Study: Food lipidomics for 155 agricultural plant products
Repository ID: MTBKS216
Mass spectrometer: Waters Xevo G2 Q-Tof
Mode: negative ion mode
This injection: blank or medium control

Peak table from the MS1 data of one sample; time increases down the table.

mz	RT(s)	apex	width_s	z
146.966	851	1.0e2	2	-
160.843	851	1.8e2	2	-
123.061	851	1.6e2	1	-
232.765	851	1.4e2	3	-
228.981	851	1.5e2	2	-
199.807	851	9.5e1	4	-
142.881	852	3.3e2	1	-
324.716	852	1.7e2	3	-
322.714	852	3.6e2	2	-
143.866	853	3.8e2	1	-
122.895	853	2.8e2	1	-
107.025	853	2.2e2	3	-
230.958	853	1.0e2	2	-
102.951	853	1.7e2	3	-
170.883	853	3.2e2	1	-
174.957	853	1.2e2	2	-
252.995	854	2.6e2	1	-
144.882	854	3.1e2	1	-
130.040	854	1.8e2	2	-
320.720	854	3.5e2	2	-
141.871	855	3.1e2	1	-
195.812	855	1.7e2	2	-
106.041	855	2.4e2	3	-
184.949	855	1.9e2	1	-
324.710	855	1.4e2	2	-
256.951	855	2.8e2	2	-
184.921	855	1.3e2	3	-
134.860	856	2.6e2	2	-
123.055	856	1.0e2	3	-
197.803	856	3.1e2	2	-
219.845	856	2.6e2	3	-
206.974	856	1.8e2	2	-
189.857	857	3.1e2	5	-
107.025	857	2.5e2	1	-
182.843	857	1.5e2	2	-
146.958	857	8.5e1	2	-
278.745	857	2.1e2	3	-
184.917	857	3.2e2	1	-
182.954	857	1.1e2	1	-
143.867	858	2.9e2	1	-
216.879	858	1.4e2	3	-
102.949	858	2.7e2	2	-
144.879	858	2.0e2	2	-
142.882	858	2.0e2	3	-
143.863	859	3.2e2	2	-
122.895	859	3.3e2	2	-
106.039	859	2.4e2	1	-
182.919	860	3.0e2	3	-
144.886	860	2.0e2	5	-
178.974	860	1.4e2	2	-
144.058	860	6.6e1	1	-
162.840	860	2.4e2	2	-
303.939	860	1.2e2	1	-
214.882	861	3.9e2	1	-
219.844	861	3.6e2	4	-
160.842	861	2.0e2	6	-
165.021	862	3.0e2	2	-
189.860	862	2.9e2	2	-
119.028	862	9.6e1	2	-
106.043	862	3.5e2	2	-
243.901	862	2.3e2	3	-
162.982	862	7.0e1	2	-
320.720	862	2.8e2	4	-
232.765	862	1.7e2	2	-
221.841	863	2.3e2	2	-
182.835	863	1.7e2	3	-
123.057	863	2.8e2	1	-
341.050	863	1.5e2	2	-
122.892	863	2.8e2	2	-
206.972	863	1.9e2	3	-
166.900	863	1.7e2	2	-
142.880	864	2.6e2	2	-
144.883	864	3.0e2	2	-
143.864	865	3.2e2	4	-
199.805	865	1.1e2	2	-
160.844	865	4.0e2	3	-
255.819	865	1.2e2	2	-
120.052	865	9.4e1	2	-
180.838	865	4.0e2	1	-
219.843	865	3.1e2	2	-
252.994	865	1.7e2	3	-
197.810	866	1.8e2	3	-
162.837	866	3.4e2	1	-
142.882	867	2.7e2	2	-
199.810	867	2.5e2	2	-
123.060	868	6.0e1	1	-
243.900	868	3.2e2	1	-
320.725	868	2.2e2	2	-
136.053	868	1.0e2	2	-
278.739	869	2.1e2	2	-
276.743	869	1.9e2	4	-
178.981	869	3.2e2	2	-
